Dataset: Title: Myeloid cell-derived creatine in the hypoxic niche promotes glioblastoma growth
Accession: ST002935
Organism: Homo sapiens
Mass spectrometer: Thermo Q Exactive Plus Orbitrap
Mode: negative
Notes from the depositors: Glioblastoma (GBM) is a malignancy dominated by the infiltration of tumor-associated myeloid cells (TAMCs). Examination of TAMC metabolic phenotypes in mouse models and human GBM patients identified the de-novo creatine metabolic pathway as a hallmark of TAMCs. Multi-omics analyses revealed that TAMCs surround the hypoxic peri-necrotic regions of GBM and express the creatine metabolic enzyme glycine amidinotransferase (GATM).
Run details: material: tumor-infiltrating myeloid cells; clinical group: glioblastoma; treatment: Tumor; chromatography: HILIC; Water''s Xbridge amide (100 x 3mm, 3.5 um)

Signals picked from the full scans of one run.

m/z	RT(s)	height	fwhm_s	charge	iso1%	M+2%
68.0142	324	7.5e4	10	-	-	-
119.0512	324	2.9e4	12	-	-	-
136.0405	324	2.5e4	25	-	-	-
578.3480	324	2.4e4	10	-	-	-
84.0288	326	4.1e4	60	-	-	-
113.0487	326	2.4e4	12	-	-	-
98.0246	328	9.1e4	46	-	-	-
119.0499	328	3.8e4	64	-	-	-
266.1610	328	2.5e4	14	-	-	-
343.2861	328	2.1e4	18	-	-	-
122.0425	328	1.8e4	27	-	-	-
181.0350	330	3.9e4	56	-	-	-
242.1163	330	2.1e4	15	-	-	-
157.1983	330	2.0e4	17	-	-	-
119.0008	332	9.5e4	19	-	-	-
119.1721	332	8.9e4	10	-	-	-
60.0198	332	6.9e4	8	-	-	-
122.0246	332	4.4e4	21	-	-	-
328.9594	332	3.5e4	83	-	-	-
120.0566	332	2.2e4	41	-	-	-
193.0094	332	2.1e4	54	-	-	-
236.9924	332	1.9e4	44	-	-	-
119.0705	334	9.2e4	25	-	-	-
143.0544	334	2.2e4	21	-	-	-
295.0856	336	2.2e4	25	-	-	-
122.0246	340	4.5e4	16	-	-	-
119.0508	340	3.6e4	18	-	-	-
312.9267	340	2.9e4	46	-	-	-
130.0590	340	2.7e4	29	-	-	-
134.0359	340	1.7e4	21	-	-	-
119.0183	342	1.5e5	14	-	-	-
61.0209	342	6.0e4	14	-	-	-
124.9993	342	2.1e4	16	-	-	-
119.0691	343	1.0e5	47	-	-	-
209.0455	343	5.7e4	15	-	-	-
166.0227	343	3.6e4	19	-	-	-
121.9997	343	3.0e4	19	-	-	-
89.9959	343	2.0e4	19	-	-	-
151.0514	343	1.9e4	17	-	-	-
123.0564	345	3.2e4	124	-	-	-
